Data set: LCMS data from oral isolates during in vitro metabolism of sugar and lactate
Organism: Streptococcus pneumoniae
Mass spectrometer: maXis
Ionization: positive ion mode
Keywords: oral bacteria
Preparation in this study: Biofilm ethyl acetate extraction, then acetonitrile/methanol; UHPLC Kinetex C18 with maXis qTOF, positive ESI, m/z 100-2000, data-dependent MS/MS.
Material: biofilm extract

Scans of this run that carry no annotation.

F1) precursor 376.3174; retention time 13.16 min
116.053   8 | 133.103   6 | 136.000   7 | 137.107   7 | 149.140   7 |
167.995   8 | 172.112   9 | 189.139   6 | 196.113   7 | 238.140   6 |
241.998   8 | 309.983   7 | 314.202   6 | 317.276   12 | 338.356   7 |
346.143   6 | 361.169   7 | 376.317   100

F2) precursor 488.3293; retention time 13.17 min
133.105   7 | 178.086   7 | 184.115   8 | 226.958   7 | 270.982   7 |
281.944   7 | 290.170   7 | 353.262   7 | 431.349   12 | 445.308   10 |
447.326   31 | 448.314   7 | 449.314   13 | 484.312   7 | 485.491   7 |
486.401   20 | 486.510   13 | 488.334   100

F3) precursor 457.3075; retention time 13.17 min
105.072   18 | 125.059   19 | 172.119   16 | 187.144   24 | 217.195   18 |
287.248   16 | 351.338   15 | 415.298   17 | 421.347   18 | 437.346   23 |
438.347   19 | 439.355   22 | 440.368   22 | 454.441   54 | 455.293   21 |
455.345   56 | 455.440   43 | 457.307   100

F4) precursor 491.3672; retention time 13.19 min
150.125   7 | 156.137   7 | 167.995   7 | 217.943   7 | 239.105   7 |
247.249   7 | 383.333   7 | 421.344   7 | 431.348   7 | 447.329   8 |
449.308   11 | 449.338   15 | 453.330   11 | 488.435   7 | 488.834   16 |
489.336   17 | 489.424   9 | 491.371   100

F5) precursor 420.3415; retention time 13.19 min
167.994   33 | 199.109   20 | 208.128   21 | 226.952   23 | 230.177   21 |
231.174   19 | 253.157   22 | 363.274   23 | 372.892   19 | 376.209   28 |
377.000   19 | 377.307   24 | 379.294   28 | 403.303   20 | 404.205   19 |
407.213   21 | 418.305   24 | 420.343   100

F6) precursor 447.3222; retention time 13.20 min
152.093   12 | 163.109   10 | 175.035   10 | 191.027   12 | 231.180   12 |
261.132   15 | 282.284   11 | 365.170   14 | 400.247   14 | 407.292   17 |
409.301   13 | 409.349   12 | 426.307   12 | 429.307   12 | 444.793   9 |
445.307   95 | 445.368   11 | 447.323   100

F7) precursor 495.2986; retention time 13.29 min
172.120   8 | 205.087   10 | 226.952   11 | 310.309   43 | 330.279   9 |
405.239   8 | 413.258   8 | 420.304   8 | 454.319   7 | 457.300   12 |
475.245   8 | 479.349   7 | 492.364   20 | 492.455   28 | 493.328   21 |
493.454   13 | 493.557   7 | 495.298   100

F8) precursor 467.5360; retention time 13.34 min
129.987   3 | 162.092   3 | 183.109   3 | 214.251   4 | 227.960   3 |
242.283   6 | 243.283   3 | 258.270   5 | 268.301   5 | 282.284   6 |
428.279   4 | 429.275   3 | 429.320   4 | 464.366   4 | 464.425   5 |
465.349   12 | 465.403   3 | 467.536   100

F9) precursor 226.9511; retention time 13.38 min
111.120   49 | 125.128   45 | 128.147   49 | 142.073   51 | 143.073   50 |
145.949   49 | 160.946   38 | 163.959   33 | 166.156   46 | 184.983   100 |
197.105   57 | 212.106   40 | 225.136   76 | 225.204   61 | 225.287   27

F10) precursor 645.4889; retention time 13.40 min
122.097   4 | 150.127   12 | 217.101   5 | 267.074   4 | 269.215   3 |
315.233   4 | 336.185   4 | 359.215   6 | 461.342   3 | 577.522   4 |
585.373   3 | 587.451   4 | 629.457   5 | 630.612   6 | 642.586   4 |
643.429   20 | 643.572   4 | 645.490   100

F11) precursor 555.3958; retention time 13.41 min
150.128   64 | 159.081   12 | 164.919   10 | 275.201   11 | 315.011   13 |
334.308   10 | 352.904   10 | 375.383   12 | 383.286   16 | 384.273   11 |
420.889   12 | 469.355   11 | 512.222   16 | 552.637   21 | 553.290   10 |
553.385   17 | 553.456   15 | 555.398   100

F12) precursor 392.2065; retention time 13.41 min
115.022   7 | 135.016   9 | 149.022   12 | 167.994   100 | 168.994   9 |
169.987   7 | 184.074   9 | 186.891   7 | 224.148   7 | 226.966   7 |
243.172   8 | 256.117   8 | 264.265   7 | 347.217   8 | 351.307   7 |
368.116   7 | 390.315   8 | 392.206   90

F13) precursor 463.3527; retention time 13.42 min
226.957   3 | 242.280   4 | 348.282   2 | 423.325   3 | 425.297   3 |
460.330   6 | 461.338   61 | 463.354   100

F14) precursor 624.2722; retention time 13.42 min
150.128   13 | 186.969   5 | 267.934   4 | 351.961   5 | 393.974   6 |
475.997   5 | 477.979   7 | 540.005   16 | 621.458   7 | 622.028   100 |
624.272   12

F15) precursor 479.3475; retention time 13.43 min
107.081   3 | 129.149   3 | 156.135   3 | 237.100   3 | 325.219   5 |
337.284   4 | 435.356   4 | 437.352   3 | 439.298   3 | 442.312   5 |
443.326   3 | 461.342   10 | 462.341   4 | 476.347   3 | 476.410   3 |
477.334   54 | 477.417   6 | 479.350   100

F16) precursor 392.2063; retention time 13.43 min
110.015   8 | 123.115   7 | 133.101   7 | 135.016   8 | 137.133   11 |
149.023   7 | 158.963   8 | 167.994   91 | 168.994   7 | 169.994   12 |
220.123   6 | 235.091   6 | 255.112   8 | 256.965   8 | 367.291   7 |
379.652   8 | 390.265   6 | 392.207   100

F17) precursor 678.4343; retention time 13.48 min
150.126   47 | 173.078   11 | 217.106   11 | 226.951   19 | 288.190   10 |
318.141   13 | 463.297   29 | 464.303   18 | 485.272   10 | 489.322   27 |
490.318   23 | 619.376   13 | 675.422   24 | 675.559   10 | 676.445   10 |
676.483   10 | 676.545   17 | 678.435   100

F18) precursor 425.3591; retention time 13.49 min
133.103   2 | 145.099   3 | 149.101   2 | 151.108   2 | 158.998   2 |
165.121   2 | 174.143   2 | 182.893   2 | 212.121   2 | 228.188   2 |
283.302   2 | 358.153   2 | 376.027   2 | 405.347   2 | 407.375   2 |
422.344   2 | 423.283   2 | 425.360   100

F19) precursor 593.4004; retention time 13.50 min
133.103   9 | 150.128   25 | 151.149   10 | 173.078   25 | 218.199   9 |
287.207   11 | 310.304   12 | 311.289   9 | 376.242   9 | 481.285   9 |
526.361   11 | 590.444   13 | 590.563   19 | 591.388   36 | 591.431   21 |
591.469   19 | 591.560   10 | 593.402   100

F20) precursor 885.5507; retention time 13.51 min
441.300   29 | 442.299   22 | 451.340   10 | 459.320   9 | 462.342   10 |
463.355   35 | 464.355   23 | 465.366   14 | 466.534   47 | 467.540   11 |
468.535   11 | 469.368   9 | 471.249   9 | 603.302   14 | 632.361   10 |
657.344   10 | 685.384   11 | 885.551   100

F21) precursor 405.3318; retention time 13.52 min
138.137   7 | 174.138   6 | 183.128   6 | 184.074   14 | 218.111   7 |
252.882   6 | 264.267   8 | 270.983   7 | 285.258   7 | 335.288   9 |
345.321   10 | 346.313   6 | 362.338   15 | 362.913   7 | 398.835   6 |
403.306   9 | 403.346   7 | 405.334   100

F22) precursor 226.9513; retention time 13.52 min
114.127   74 | 143.957   61 | 158.962   64 | 166.161   62 | 170.083   63 |
184.206   100 | 185.110   83 | 210.108   63 | 211.110   72 | 211.137   52 |
225.136   86

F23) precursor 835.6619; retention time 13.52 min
150.128   22 | 158.960   18 | 184.074   22 | 217.106   49 | 226.957   23 |
439.277   19 | 441.293   57 | 442.295   20 | 449.348   18 | 463.347   19 |
477.328   19 | 652.598   54 | 653.606   38 | 654.612   20 | 777.594   22 |
831.671   17 | 833.570   28 | 835.665   100

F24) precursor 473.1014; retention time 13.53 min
116.052   26 | 135.002   14 | 167.993   16 | 172.115   60 | 192.134   9 |
200.948   17 | 282.325   8 | 308.293   13 | 406.367   12 | 428.344   8 |
432.301   8 | 470.393   15 | 470.467   15 | 471.105   100 | 471.336   12 |
471.393   14 | 471.470   15 | 473.104   75

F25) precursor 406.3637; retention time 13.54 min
107.964   3 | 122.105   3 | 135.002   6 | 135.117   3 | 149.128   2 |
167.993   3 | 175.145   4 | 184.073   17 | 185.081   2 | 262.253   2 |
264.267   9 | 269.221   3 | 270.978   4 | 290.207   2 | 364.921   3 |
391.292   3 | 404.223   2 | 406.364   100

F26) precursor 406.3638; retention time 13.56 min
155.082   5 | 158.957   5 | 167.993   12 | 184.076   24 | 185.076   5 |
193.189   5 | 203.020   5 | 208.200   5 | 227.176   5 | 248.919   5 |
250.120   5 | 270.974   6 | 323.208   5 | 345.313   6 | 389.302   5 |
394.250   5 | 404.319   8 | 406.364   100

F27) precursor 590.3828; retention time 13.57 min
135.002   9 | 135.105   9 | 136.111   16 | 150.128   87 | 151.127   21 |
173.081   98 | 174.082   17 | 195.993   9 | 326.167   9 | 375.249   38 |
401.265   19 | 402.272   25 | 587.430   15 | 587.498   12 | 588.397   9 |
588.436   9 | 588.534   14 | 590.380   100

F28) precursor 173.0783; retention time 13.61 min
127.052   12 | 129.989   10 | 135.106   11 | 160.101   11 | 171.149   11 |
173.078   100

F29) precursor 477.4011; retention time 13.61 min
146.060   10 | 270.975   18 | 282.273   17 | 302.928   10 | 308.304   13 |
309.254   11 | 418.285   16 | 434.349   11 | 439.285   15 | 439.315   11 |
441.292   16 | 460.407   12 | 474.403   18 | 475.275   12 | 475.322   44 |
475.387   24 | 475.501   14 | 477.402   100

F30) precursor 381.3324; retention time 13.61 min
123.115   10 | 147.115   12 | 168.000   7 | 172.121   10 | 191.018   8 |
213.131   8 | 214.922   8 | 215.152   7 | 225.159   9 | 226.942   9 |
247.139   7 | 310.200   9 | 311.232   7 | 321.154   7 | 351.260   7 |
379.303   8 | 379.698   8 | 381.331   100

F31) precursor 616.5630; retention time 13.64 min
108.080   13 | 150.129   26 | 172.114   12 | 199.132   20 | 200.132   11 |
201.077   12 | 216.922   12 | 310.307   17 | 329.167   12 | 491.345   15 |
559.384   17 | 612.934   13 | 613.405   11 | 613.463   39 | 614.401   13 |
614.463   24 | 614.543   15 | 616.563   100

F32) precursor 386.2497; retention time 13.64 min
119.085   12 | 122.097   10 | 136.107   8 | 159.121   8 | 184.066   10 |
227.182   8 | 255.159   9 | 265.197   8 | 289.154   8 | 304.172   39 |
306.174   17 | 340.357   11 | 341.206   8 | 346.995   14 | 356.193   13 |
377.886   13 | 384.371   12 | 386.251   100

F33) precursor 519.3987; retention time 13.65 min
225.012   7 | 250.265   8 | 270.321   9 | 310.320   10 | 399.357   9 |
459.389   11 | 470.075   8 | 475.353   15 | 477.334   26 | 478.329   11 |
479.349   17 | 480.358   11 | 481.361   14 | 497.347   8 | 517.368   11 |
517.417   11 | 517.460   16 | 519.400   100

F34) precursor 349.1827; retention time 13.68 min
137.130   6 | 158.053   5 | 159.003   5 | 167.995   8 | 184.078   6 |
222.126   4 | 256.260   6 | 264.260   6 | 265.275   4 | 291.303   7 |
305.146   4 | 309.230   4 | 347.158   6 | 349.183   100

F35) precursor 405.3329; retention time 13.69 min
135.004   13 | 167.925   9 | 167.994   48 | 168.996   9 | 184.073   16 |
239.179   9 | 246.922   9 | 253.199   16 | 264.266   18 | 270.973   14 |
284.292   15 | 305.288   11 | 362.920   10 | 366.374   11 | 372.178   8 |
397.874   10 | 403.319   9 | 405.334   100

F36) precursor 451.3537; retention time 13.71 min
135.001   8 | 160.109   10 | 172.114   8 | 181.162   9 | 186.129   11 |
203.072   10 | 228.182   8 | 316.928   9 | 347.220   9 | 365.246   10 |
382.259   10 | 407.378   8 | 408.331   8 | 432.355   11 | 448.383   15 |
449.338   42 | 449.374   22 | 451.354   100

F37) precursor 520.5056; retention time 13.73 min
109.100   22 | 150.125   38 | 249.916   20 | 255.220   21 | 264.269   84 |
265.266   22 | 267.243   21 | 362.300   20 | 459.375   22 | 477.325   100 |
477.368   21 | 478.340   23 | 479.348   59 | 481.362   37 | 503.493   24 |
517.362   21 | 517.559   28 | 518.471   78

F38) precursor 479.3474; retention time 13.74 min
441.298   100 | 442.299   10 | 476.428   5 | 477.326   18 | 477.429   5 |
479.347   21

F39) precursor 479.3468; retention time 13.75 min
194.008   6 | 266.102   5 | 441.297   100 | 442.294   14 | 476.428   4 |
477.332   11 | 479.345   47

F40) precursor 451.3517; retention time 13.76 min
135.004   11 | 167.996   22 | 188.065   12 | 234.944   12 | 272.030   12 |
282.279   24 | 315.233   11 | 334.264   11 | 380.335   11 | 392.288   14 |
435.304   12 | 448.375   35 | 449.267   13 | 449.336   41 | 449.374   40 |
449.414   12 | 449.446   12 | 451.355   100

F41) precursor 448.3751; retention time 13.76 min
163.036   11 | 167.993   14 | 169.098   11 | 194.156   12 | 195.136   11 |
226.951   11 | 237.149   11 | 282.283   19 | 309.248   12 | 331.247   12 |
345.216   12 | 388.309   14 | 432.241   20 | 434.246   13 | 445.335   20 |
446.361   24 | 446.785   13 | 448.380   100

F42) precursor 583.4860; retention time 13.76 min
150.127   14 | 152.113   5 | 167.070   5 | 175.135   6 | 324.276   5 |
334.172   5 | 419.134   5 | 539.330   5 | 540.444   5 | 566.459   8 |
567.451   6 | 580.459   8 | 580.492   7 | 580.586   6 | 581.386   7 |
581.480   14 | 581.574   6 | 583.489   100

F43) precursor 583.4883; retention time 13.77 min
135.006   7 | 136.111   7 | 150.129   37 | 151.131   10 | 282.279   6 |
283.277   6 | 302.180   6 | 310.151   5 | 314.347   5 | 315.003   5 |
346.339   6 | 372.228   6 | 477.304   7 | 539.335   5 | 547.416   5 |
581.405   13 | 581.472   7 | 583.490   100

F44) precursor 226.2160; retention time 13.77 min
90.978   10 | 121.098   7 | 141.010   9 | 161.970   10 | 163.964   7 |
166.171   8 | 184.103   12 | 185.110   7 | 199.121   10 | 224.136   7 |
224.199   9 | 226.216   100

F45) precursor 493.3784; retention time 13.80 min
213.110   2 | 270.991   2 | 282.278   12 | 283.283   3 | 450.338   2 |
451.246   2 | 451.353   4 | 452.362   2 | 453.313   2 | 453.361   2 |
454.326   1 | 455.334   2 | 490.376   2 | 490.438   5 | 491.300   2 |
491.358   5 | 491.429   3 | 493.379   100

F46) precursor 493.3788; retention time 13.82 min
212.109   5 | 215.955   3 | 217.125   3 | 268.200   3 | 282.276   20 |
283.279   4 | 405.321   4 | 450.337   3 | 451.348   10 | 453.313   5 |
455.326   4 | 490.436   10 | 490.531   2 | 491.269   2 | 491.306   3 |
491.360   5 | 491.443   8 | 493.379   100

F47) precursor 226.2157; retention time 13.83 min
114.956   10 | 118.965   10 | 139.114   7 | 143.960   9 | 156.130   10 |
158.971   8 | 166.058   9 | 172.108   10 | 177.142   7 | 184.209   8 |
185.204   9 | 199.112   9 | 209.146   4 | 212.132   8 | 226.214   100

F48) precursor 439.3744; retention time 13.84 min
149.091   1 | 177.163   1 | 184.163   1 | 185.145   1 | 219.137   1 |
227.173   1 | 269.231   1 | 282.276   1 | 303.125   1 | 368.314   1 |
393.353   1 | 418.259   1 | 421.347   3 | 423.284   1 | 436.284   2 |
437.226   1 | 437.346   2 | 439.376   100

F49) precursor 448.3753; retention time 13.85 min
119.092   13 | 128.144   14 | 167.997   16 | 174.109   15 | 176.065   17 |
226.953   16 | 252.262   14 | 267.106   13 | 382.974   12 | 405.318   36 |
406.270   12 | 407.193   14 | 407.331   19 | 433.466   15 | 445.322   14 |
446.318   15 | 446.374   26 | 448.378   100

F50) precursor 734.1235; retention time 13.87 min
135.002   9 | 136.119   7 | 150.129   27 | 151.128   6 | 152.125   5 |
173.078   8 | 219.061   6 | 349.114   5 | 393.098   6 | 403.162   8 |
407.301   5 | 467.108   100 | 468.110   21 | 469.104   14 | 592.573   6 |
731.555   12 | 732.552   9 | 734.131   12

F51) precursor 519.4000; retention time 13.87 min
116.047   26 | 151.127   24 | 172.115   39 | 254.241   24 | 270.311   32 |
352.910   24 | 433.329   29 | 436.293   26 | 445.297   26 | 477.338   54 |
477.367   62 | 478.328   33 | 479.348   60 | 494.283   27 | 503.810   28 |
517.377   25 | 517.458   66 | 519.403   100

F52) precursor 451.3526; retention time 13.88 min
123.115   11 | 135.006   11 | 135.082   12 | 136.118   10 | 186.094   9 |
213.884   13 | 255.162   11 | 381.290   13 | 385.362   10 | 413.276   12 |
432.352   10 | 439.787   9 | 448.300   9 | 448.355   16 | 448.380   60 |
449.280   10 | 449.379   36 | 451.352   100

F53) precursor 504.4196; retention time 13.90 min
256.263   17 | 280.143   23 | 283.268   14 | 310.315   15 | 418.287   20 |
419.290   13 | 460.328   15 | 461.339   100 | 462.341   39 | 463.355   85 |
464.359   33 | 465.370   45 | 465.420   11 | 466.372   15 | 501.278   99 |
502.278   47 | 502.440   28 | 504.421   42

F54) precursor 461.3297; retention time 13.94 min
133.011   5 | 136.019   7 | 148.075   5 | 150.039   8 | 167.996   9 |
177.048   36 | 179.043   5 | 195.059   79 | 196.066   8 | 197.054   7 |
311.297   8 | 419.284   5 | 443.359   6 | 444.360   7 | 458.477   7 |
459.322   16 | 459.388   14 | 461.330   100

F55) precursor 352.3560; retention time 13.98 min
129.985   5 | 142.123   11 | 150.973   5 | 173.115   4 | 175.037   5 |
218.928   5 | 226.952   9 | 252.234   6 | 305.236   5 | 310.229   5 |
311.306   5 | 314.322   6 | 334.348   5 | 336.316   6 | 337.255   5 |
350.190   18 | 350.299   5 | 352.357   100

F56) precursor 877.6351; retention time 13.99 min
150.128   20 | 158.963   10 | 216.924   8 | 225.138   7 | 226.946   9 |
261.145   7 | 282.281   6 | 337.288   7 | 430.914   7 | 455.327   6 |
539.337   7 | 572.516   7 | 581.407   7 | 873.639   7 | 874.734   10 |
875.695   7 | 875.782   7 | 877.638   100

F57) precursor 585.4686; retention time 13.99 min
131.165   16 | 150.129   100 | 151.133   26 | 187.081   16 | 217.106   15 |
237.164   15 | 310.057   17 | 329.204   18 | 398.342   17 | 450.224   16 |
511.370   17 | 545.471   19 | 582.508   28 | 583.375   17 | 583.418   42 |
583.487   40 | 583.498   18 | 585.469   67

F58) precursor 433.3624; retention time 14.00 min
136.019   8 | 158.963   8 | 163.142   8 | 167.992   21 | 217.100   9 |
226.950   29 | 249.171   8 | 281.189   8 | 299.275   9 | 321.222   8 |
330.209   9 | 393.281   8 | 416.329   8 | 418.243   9 | 430.253   8 |
431.253   8 | 431.337   26 | 433.365   100

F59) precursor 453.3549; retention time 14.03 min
119.081   13 | 233.103   13 | 241.156   14 | 244.167   11 | 282.290   13 |
289.980   12 | 297.213   11 | 315.008   11 | 329.230   11 | 345.007   13 |
372.186   11 | 415.362   11 | 436.364   16 | 450.355   14 | 451.289   14 |
451.350   32 | 451.425   18 | 453.358   100

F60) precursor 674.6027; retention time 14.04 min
150.127   77 | 151.132   17 | 158.963   16 | 161.135   15 | 255.102   16 |
265.963   17 | 348.264   19 | 377.248   17 | 387.181   15 | 409.260   17 |
465.345   17 | 495.430   15 | 505.380   19 | 671.215   16 | 672.424   43 |
672.472   19 | 672.636   26 | 674.603   100
